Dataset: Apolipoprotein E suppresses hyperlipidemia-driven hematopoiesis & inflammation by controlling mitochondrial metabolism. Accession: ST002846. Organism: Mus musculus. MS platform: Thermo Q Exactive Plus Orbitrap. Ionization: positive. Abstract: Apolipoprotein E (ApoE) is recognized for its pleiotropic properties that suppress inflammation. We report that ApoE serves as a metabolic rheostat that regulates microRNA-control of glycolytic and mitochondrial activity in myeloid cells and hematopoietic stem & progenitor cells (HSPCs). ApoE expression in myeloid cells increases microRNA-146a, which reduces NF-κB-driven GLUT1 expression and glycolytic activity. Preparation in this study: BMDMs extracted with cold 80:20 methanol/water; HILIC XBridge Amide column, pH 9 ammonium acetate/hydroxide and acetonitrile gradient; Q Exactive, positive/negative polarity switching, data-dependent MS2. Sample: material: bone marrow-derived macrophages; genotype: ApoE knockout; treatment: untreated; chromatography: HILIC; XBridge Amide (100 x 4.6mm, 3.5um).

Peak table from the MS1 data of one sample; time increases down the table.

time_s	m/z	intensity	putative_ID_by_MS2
622	350.9834	1.5e6
627	64.0159	1.9e8
627	350.9923	2.9e6
628	355.0460	7.7e6
628	273.0433	7.6e6
628	147.0763	6.6e6	C5H10N2O3 [M+H]+
628	537.1947	5.9e6
628	437.0491	5.7e6
628	519.0524	5.0e6
628	448.1424	1.4e6
628	169.0584	1.1e6
630	64.0160	1.8e8
630	105.0422	9.7e7
630	280.0919	5.1e7
630	104.1070	2.9e7
630	362.0947	1.7e7
630	191.0401	1.5e7
630	258.1101	7.1e6
630	444.0978	5.2e6
630	601.0552	4.3e6
630	526.1011	4.2e6
630	296.0657	4.1e6
630	683.0567	3.2e6
630	608.1039	2.8e6
630	765.0591	2.3e6
630	130.0499	1.9e6
630	690.1054	1.9e6
630	350.9785	1.6e6
630	847.0622	1.4e6
630	619.1967	1.2e6
630	772.1078	1.2e6
632	83.0603	5.1e6
632	432.9732	1.2e6
635	64.0160	1.9e8
635	162.9977	3.8e6
635	184.9797	2.8e6
635	245.0008	1.3e6
635	676.9957	1.2e6
637	266.9830	3.4e6
637	348.9857	2.9e6
637	430.9885	2.2e6
637	512.9921	1.8e6
637	594.9945	1.3e6
638	64.0160	1.9e8
638	186.9885	3.2e6
638	150.0137	1.2e6
643	681.0165	2.5e6
643	543.9819	1.4e6
646	64.0160	2.0e8
646	66.3335	2.9e6
646	720.5153	2.3e6
646	666.9858	2.1e6
646	269.0179	1.3e6
646	789.9896	1.2e6
646	187.0067	1.2e6
648	105.0423	1.1e8
648	146.0188	7.6e7
648	638.0109	5.0e6
648	187.0040	2.1e6
648	584.9829	1.8e6
648	350.9835	1.4e6
650	260.0272	1.6e6
650	748.9876	1.3e6
650	342.0298	1.2e6
651	238.0449	1.3e6
654	82.0263	1.6e6
656	567.9892	1.4e6
656	526.9880	1.2e6
658	707.9863	1.4e6
663	64.0159	2.0e8
666	105.0422	1.0e8
666	192.0241	5.2e6
666	214.0061	5.2e6
666	296.0090	4.9e6
666	378.0119	3.4e6
666	186.9870	3.3e6
666	460.0151	3.1e6
666	542.0184	2.2e6
666	624.0202	1.9e6
666	556.0083	1.8e6
666	148.0603	1.8e6	glutamic acid, C5H9NO4 [M+H]+
666	706.0231	1.6e6
666	788.0251	1.4e6
668	64.0159	2.2e8
671	64.0160	2.0e8
671	374.9624	1.6e6
671	597.5116	1.2e6
671	538.9686	1.2e6
674	104.9962	1.4e6
676	292.9595	2.8e6
676	186.9879	2.7e6
676	268.9789	1.6e6
676	620.9706	1.3e6
677	104.9965	1.6e6
681	692.0070	1.2e6
682	64.0160	7.9e7
682	178.0086	1.8e7
682	199.9905	7.4e6
682	281.9935	7.1e6
682	260.0117	4.9e6
682	363.9963	4.5e6
682	445.9993	3.2e6
682	528.0028	2.1e6
682	610.0045	1.3e6
684	64.0160	6.9e7
684	134.0447	6.7e6	C4H7NO4 [M+H]+
685	83.0603	8.3e6
689	202.9692	5.3e6
690	226.9877	2.3e6
692	64.0159	5.7e7
697	83.0604	8.7e6
697	128.9535	3.8e6
697	120.9663	3.8e6
697	118.0862	1.2e6	C5H12NO2+
700	249.1081	1.5e6
702	90.0550	2.0e6
704	132.1019	2.6e6	C6H14NO2+
706	83.0603	8.8e6
707	81.0448	2.5e6
711	83.0604	8.7e6
712	64.0160	2.5e7
712	309.1291	2.3e6
714	157.1699	1.1e6
726	105.0423	1.6e7
726	123.0552	1.8e6
729	64.0160	1.9e7
729	664.1156	3.3e6
731	123.0553	4.7e6
733	122.0812	1.3e6
733	608.0886	1.2e6
735	83.0604	8.6e6
735	146.9802	2.9e6
740	104.9924	1.9e7
740	146.0189	6.0e6
740	146.9803	3.0e6
742	64.0160	1.6e7
742	83.0604	7.7e6
742	120.9663	2.5e6
747	122.0812	1.2e6
750	615.1533	2.5e6
750	142.9386	1.9e6
754	74.0965	2.9e6
754	164.9206	1.8e6
754	186.0581	1.4e6
755	142.9386	3.7e6
755	183.9652	3.3e6
755	309.1292	2.6e6
755	132.1020	2.5e6	C6H14NO2+
755	147.0764	2.0e6
755	262.8881	1.6e6
755	158.9125	1.5e6
755	257.9326	1.3e6
755	101.0710	1.3e6
755	118.0863	1.2e6	C5H12NO2+
759	132.0768	7.8e6
759	104.9924	7.7e6
759	122.0812	4.1e6
759	156.0768	1.5e6
759	353.9740	1.2e6
762	212.0430	5.1e7	Phosphocreatine, C4H10N3O5P [M+H]+
762	234.0250	9.4e6
762	216.0144	2.1e6
762	249.9990	1.4e6
762	423.0787	1.3e6
764	83.0604	8.4e6
764	129.1023	2.5e6
764	237.9963	1.7e6
769	104.9924	9.7e6
771	105.0423	9.8e6
771	156.0420	4.2e6
771	114.0662	2.4e6	C4H8N3O+
776	114.0663	2.3e6	C4H8N3O+
778	81.0448	2.3e6
783	74.0965	1.5e6
788	142.0264	2.8e7
788	164.0083	4.9e6
790	83.0604	8.2e6
790	185.9903	2.2e6
790	205.0349	1.5e6
790	283.0454	1.5e6
792	104.9924	7.0e6
799	104.9924	6.3e6
806	83.0604	7.0e6
807	203.1503	2.0e6
816	105.0423	6.7e6
818	276.1553	1.2e6
833	83.0604	7.3e6
833	64.0160	7.1e6
833	206.0553	4.0e6
835	184.0733	1.9e7	C5H15NO4P+
835	81.0448	2.0e6
840	83.0604	7.3e6
844	64.0160	6.0e6
861	104.9924	2.8e6
863	122.0812	2.0e6
868	64.0160	4.8e6
875	122.0812	2.2e6
879	83.0604	7.6e6
879	64.0160	6.2e6
879	508.0028	4.0e6
879	165.0509	2.3e6
880	260.1970	8.8e6
880	181.0284	3.2e6
880	122.0812	2.3e6
880	142.0264	2.2e6
880	114.0662	1.2e6
882	175.1189	3.4e7	Arginine, C6H14N4O2 [M+H]+
882	83.0604	7.7e6
882	105.0423	4.7e6
882	81.0448	1.9e6
882	90.0550	1.5e6
887	147.1128	1.4e6
896	175.1189	3.7e7	Arginine, C6H14N4O2 [M+H]+
896	189.1597	5.3e6
897	613.1579	1.0e7
897	130.0863	5.6e6
897	161.1284	3.1e6
897	122.0812	2.7e6
899	147.1128	2.2e7
901	161.1284	5.5e6
902	83.0604	7.5e6
902	79.9897	2.2e6
913	64.0160	4.7e6
913	105.0424	3.9e6
946	83.0604	6.6e6
948	64.0160	3.7e6
957	79.9897	1.9e6
960	64.0160	3.7e6
965	83.0604	6.1e6
965	64.0160	3.3e6
965	181.0284	2.8e6
965	81.0448	1.6e6
980	105.0424	3.1e6
988	64.0160	3.1e6
990	122.0812	2.4e6
996	105.0423	2.9e6
999	81.0448	1.5e6
1006	181.0284	2.8e6
1015	90.0550	1.4e6
1017	83.0604	5.3e6
1020	181.0284	2.7e6
1025	79.9898	1.6e6
1033	105.0424	2.7e6
1033	64.0160	2.7e6
1033	81.0448	1.4e6
1040	122.0812	2.3e6
1041	105.0424	2.4e6
1045	64.0160	2.6e6
1064	64.0160	2.3e6
1071	79.9897	1.7e6
1075	105.0424	2.7e6
1076	83.0604	6.1e6
1076	79.9897	1.9e6
1089	105.0424	2.7e6
1089	122.0812	2.6e6
1092	83.0604	6.7e6
1092	64.0160	2.7e6
1094	81.0448	1.6e6
1096	83.0604	6.3e6
1099	105.0424	2.9e6
1101	83.0604	6.8e6
1104	64.0160	2.7e6
1110	105.0424	3.1e6
1115	81.0448	1.7e6
1129	83.0604	8.3e6
1136	74.0965	1.8e6
